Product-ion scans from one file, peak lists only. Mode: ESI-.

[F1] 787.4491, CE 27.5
**strong (>50%)** 209.118, 341.233
**medium (10-50%)** 61.987, 227.129, 253.093
**weak (<10%)** 59.012, 71.013, 83.049, 84.021, 89.023, 96.959, 97.065, 101.023, 113.023, 161.045, 163.112, 165.128, 171.102, 193.123, 210.121, 211.134, 225.113, 225.149, 235.082, 243.160, 342.237, 533.350

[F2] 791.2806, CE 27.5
**strong (>50%)** 116.927
**medium (10-50%)** 117.018
**weak (<10%)** 61.987, 73.028, 99.925, 117.928, 150.031, 165.055, 195.065

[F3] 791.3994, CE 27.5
**strong (>50%)** 61.987, 209.118, 309.208
**medium (10-50%)** 59.013, 116.927, 121.029, 123.044, 125.023, 137.024, 145.029, 150.031, 151.039, 161.024, 163.040, 167.033, 187.040, 227.128, 253.093, 289.072, 291.198, 315.051, 652.996, 753.178, 791.396
**weak (<10%)** 97.019, 134.841, 149.024, 211.132

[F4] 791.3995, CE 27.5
**strong (>50%)** 209.118, 291.197
**medium (10-50%)** 59.012, 61.987, 71.012, 109.065, 125.023, 207.102, 225.113, 227.130, 253.093, 292.201, 293.212, 705.326
**weak (<10%)** 85.028, 101.023, 111.081, 123.044, 163.112, 171.102, 181.122, 195.138, 210.121, 223.133, 235.081, 461.203, 737.413, 791.397

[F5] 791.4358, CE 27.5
**strong (>50%)** 61.987, 209.117, 277.217
**medium (10-50%)** 80.090, 90.951, 253.094, 279.197, 357.702, 560.649, 791.427

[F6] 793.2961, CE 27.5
**strong (>50%)** 116.927
**weak (<10%)** 73.028, 99.925, 117.018, 117.928

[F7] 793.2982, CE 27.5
**strong (>50%)** 116.927
**medium (10-50%)** 99.925, 117.018
**weak (<10%)** 73.028, 117.928

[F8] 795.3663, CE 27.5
**strong (>50%)** 88.987
**medium (10-50%)** 60.992
**weak (<10%)** 61.987, 89.023, 125.023, 209.117

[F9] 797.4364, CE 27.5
**strong (>50%)** 80.964, 797.436
**medium (10-50%)** 71.013, 79.956, 94.980, 164.985, 225.007
**weak (<10%)** 78.985, 85.028, 87.008, 101.023, 106.980, 122.974, 125.023, 134.975, 136.991, 148.990, 152.986, 206.996, 209.118, 255.233, 541.196

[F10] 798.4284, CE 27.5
**strong (>50%)** 61.987

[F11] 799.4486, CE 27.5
**strong (>50%)** 209.118
**medium (10-50%)** 61.987, 227.128, 293.212
**weak (<10%)** 59.012, 71.013, 83.049, 101.023, 161.045, 163.112, 170.206, 199.133, 210.121, 227.107, 235.083, 253.094, 294.215, 439.747, 445.210

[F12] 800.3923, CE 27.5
**strong (>50%)** 61.987

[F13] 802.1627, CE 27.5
**strong (>50%)** 61.987, 271.025, 300.028, 301.035, 739.167
**medium (10-50%)** 117.033, 119.049, 135.044, 145.029, 151.002, 161.023, 163.039, 243.030, 255.030, 284.033, 285.041, 299.020, 593.129, 740.170
**weak (<10%)** 109.028, 121.029, 123.044, 125.023, 133.029, 178.998, 179.034, 227.035, 594.128

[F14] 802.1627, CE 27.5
**strong (>50%)** 271.025, 300.028, 301.035, 739.167
**medium (10-50%)** 61.987, 119.049, 125.023, 145.028, 151.003, 178.998, 243.030, 255.030, 299.021, 593.131, 740.171
**weak (<10%)** 59.012, 107.013, 109.028, 117.033, 121.028, 123.044, 151.039, 163.003, 163.039, 227.034, 272.029, 289.072, 594.131

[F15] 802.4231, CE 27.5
**strong (>50%)** 61.987

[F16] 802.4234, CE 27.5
**strong (>50%)** 61.987

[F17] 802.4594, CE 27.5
**strong (>50%)** 61.987

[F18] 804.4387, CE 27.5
**strong (>50%)** 61.987

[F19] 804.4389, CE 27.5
**strong (>50%)** 61.987

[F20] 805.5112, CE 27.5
**strong (>50%)** 293.212
**medium (10-50%)** 253.093
**weak (<10%)** 59.013, 71.013, 101.023, 195.138, 223.133, 275.202, 294.216

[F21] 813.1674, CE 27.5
**strong (>50%)** 88.987
**medium (10-50%)** 60.992
**weak (<10%)** 61.987, 145.029, 285.040, 723.172

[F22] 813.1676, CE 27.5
**strong (>50%)** 88.987
**medium (10-50%)** 60.992
**weak (<10%)** 61.987, 285.041

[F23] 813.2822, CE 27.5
**strong (>50%)** 59.013, 149.060
**medium (10-50%)** 71.013, 73.028, 83.013, 89.023, 101.023, 113.023, 161.045, 293.088, 443.156
**weak (<10%)** 85.028, 119.034, 125.023, 131.034, 143.034, 150.063, 191.056, 221.067, 233.067

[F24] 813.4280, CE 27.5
**strong (>50%)** 88.987
**medium (10-50%)** 60.992, 89.023
**weak (<10%)** 87.007, 88.003, 209.117

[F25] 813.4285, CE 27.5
**strong (>50%)** 88.987
**medium (10-50%)** 60.992, 89.023
**weak (<10%)** 87.007, 88.003, 277.218

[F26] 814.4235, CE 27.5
**strong (>50%)** 61.987

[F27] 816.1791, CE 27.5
**strong (>50%)** 61.987
**medium (10-50%)** 80.964
**weak (<10%)** 71.013, 78.985, 79.956, 94.980, 125.023, 134.975, 145.028, 148.990, 152.985, 164.985, 225.007, 300.028, 315.052, 437.125, 753.182

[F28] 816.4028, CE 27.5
**strong (>50%)** 61.987
**weak (<10%)** 80.964

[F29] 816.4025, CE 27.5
**strong (>50%)** 61.987
**medium (10-50%)** 80.964
**weak (<10%)** 79.956, 94.980

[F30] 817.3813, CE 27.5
**strong (>50%)** 59.013, 61.987, 141.016
**medium (10-50%)** 397.135
**weak (<10%)** 69.911, 71.013, 80.964, 89.023, 94.980, 96.992, 97.028, 125.023, 277.217, 359.219, 415.146, 419.118, 437.128, 697.342

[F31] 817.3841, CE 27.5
**strong (>50%)** 59.013, 61.987, 141.016
**medium (10-50%)** 397.135
**weak (<10%)** 71.013, 80.964, 89.023, 125.023, 277.217, 359.222, 415.148, 419.119, 437.128, 697.347

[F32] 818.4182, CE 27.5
**strong (>50%)** 61.987

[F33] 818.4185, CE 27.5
**strong (>50%)** 61.987

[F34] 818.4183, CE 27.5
**strong (>50%)** 61.987

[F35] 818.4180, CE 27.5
**strong (>50%)** 61.987

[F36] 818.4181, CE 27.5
**strong (>50%)** 61.987

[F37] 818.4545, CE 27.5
**strong (>50%)** 61.987

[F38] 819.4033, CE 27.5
**strong (>50%)** 209.118, 211.133
**medium (10-50%)** 59.013, 61.987, 71.013, 89.023, 101.023, 227.128, 397.135
**weak (<10%)** 73.028, 83.049, 85.028, 87.008, 97.028, 113.023, 119.034, 125.023, 161.045, 163.112, 165.127, 179.055, 183.138, 210.121, 212.137, 235.082, 379.124, 398.138, 415.146

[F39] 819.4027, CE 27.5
**strong (>50%)** 209.118, 211.133
**medium (10-50%)** 59.013, 61.987, 71.013, 89.023, 101.023, 227.128, 397.135, 415.146
**weak (<10%)** 73.028, 83.049, 85.028, 87.007, 88.987, 113.023, 119.034, 125.023, 161.045, 163.112, 165.128, 179.055, 183.138, 210.121, 212.137, 235.082, 379.124, 609.277

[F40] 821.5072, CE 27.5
**strong (>50%)** 293.212, 309.207
**medium (10-50%)** 61.987, 195.138, 197.118, 253.093, 291.197
**weak (<10%)** 59.012, 71.013, 80.964, 89.023, 97.029, 101.023, 111.080, 113.023, 161.044, 171.102, 211.134, 223.134, 235.083, 275.202, 294.216, 310.211, 585.410

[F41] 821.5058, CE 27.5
**strong (>50%)** 293.212, 309.207
**medium (10-50%)** 61.987, 197.118, 253.093, 291.197
**weak (<10%)** 59.013, 71.013, 89.023, 101.023, 111.080, 113.023, 161.044, 169.123, 195.138, 198.121, 199.133, 211.134, 223.133, 263.201, 275.202, 279.232, 292.202, 294.216, 310.211, 585.416

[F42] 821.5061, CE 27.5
**strong (>50%)** 293.212, 309.207
**medium (10-50%)** 61.987, 197.118, 253.093, 291.197, 294.216
**weak (<10%)** 59.012, 71.013, 89.023, 101.023, 111.080, 113.023, 161.044, 169.123, 195.138, 199.133, 211.133, 223.133, 235.082, 275.201, 292.200, 310.211

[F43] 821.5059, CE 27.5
**strong (>50%)** 291.197, 293.212
**medium (10-50%)** 111.080, 195.139, 253.093, 275.201
**weak (<10%)** 57.033, 59.013, 61.987, 71.013, 73.028, 80.964, 87.008, 89.023, 101.023, 113.023, 161.045, 177.127, 185.117, 209.117, 223.134, 235.082, 247.207, 255.233, 277.218, 292.200, 294.215, 325.202

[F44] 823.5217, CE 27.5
**strong (>50%)** 277.217, 327.218
**medium (10-50%)** 171.102, 211.134, 235.082, 253.093, 309.207
**weak (<10%)** 59.013, 71.012, 73.028, 85.028, 87.007, 89.023, 97.065, 101.023, 113.023, 161.045, 183.139, 221.118, 229.144, 278.221, 291.197, 328.221, 545.298, 563.311, 587.432

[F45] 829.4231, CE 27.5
**strong (>50%)** 88.987
**medium (10-50%)** 60.992
**weak (<10%)** 61.987, 88.003, 89.023, 209.118

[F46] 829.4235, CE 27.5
**strong (>50%)** 88.987
**medium (10-50%)** 60.992
**weak (<10%)** 61.987, 88.003, 89.023

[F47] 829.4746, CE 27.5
**strong (>50%)** 187.076, 256.147, 271.170
**medium (10-50%)** 135.044, 169.065, 185.060, 188.083, 202.099, 234.089, 277.217, 303.160, 315.160
**weak (<10%)** 159.081, 171.102, 172.052, 203.106, 213.092, 253.093, 257.150, 270.126, 272.174, 278.222, 285.150

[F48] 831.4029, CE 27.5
**strong (>50%)** 209.118, 223.134
**medium (10-50%)** 59.013, 61.987, 71.013, 89.023, 101.023, 227.129, 397.135, 415.146
**weak (<10%)** 78.958, 83.049, 85.028, 87.008, 113.023, 119.034, 125.023, 161.045, 163.112, 167.107, 179.055, 195.138, 205.123, 210.121, 235.082, 255.233, 379.124, 621.277

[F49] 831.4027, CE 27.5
**strong (>50%)** 209.118, 223.134
**medium (10-50%)** 59.013, 61.987, 71.013, 89.023, 101.023, 227.129, 397.135
**weak (<10%)** 78.958, 83.049, 85.028, 87.008, 113.023, 119.034, 125.023, 161.045, 163.112, 179.055, 195.138, 205.123, 210.121, 224.137, 235.082, 255.233, 379.123, 398.139, 415.146

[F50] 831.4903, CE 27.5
**strong (>50%)** 258.162, 317.176
**medium (10-50%)** 61.987, 135.044, 174.068, 273.186
**weak (<10%)** 78.958, 175.075, 189.091, 259.165, 274.191, 318.179, 831.502

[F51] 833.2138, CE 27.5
**strong (>50%)** 59.013, 463.088
**medium (10-50%)** 71.013, 73.028, 83.013, 89.023, 101.023, 113.023, 149.045, 161.045, 271.025, 300.028, 301.035, 316.022, 317.030, 447.093
**weak (<10%)** 85.028, 119.034, 131.034, 139.003, 151.003, 165.990, 221.066, 255.030, 287.020, 299.020, 448.095, 464.091

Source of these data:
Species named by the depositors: Cinnamomum camphora
Mass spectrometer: Q Exactive
Data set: Reference metabolome of Cinnamomum camphora, several tissues, redundant spectra removed
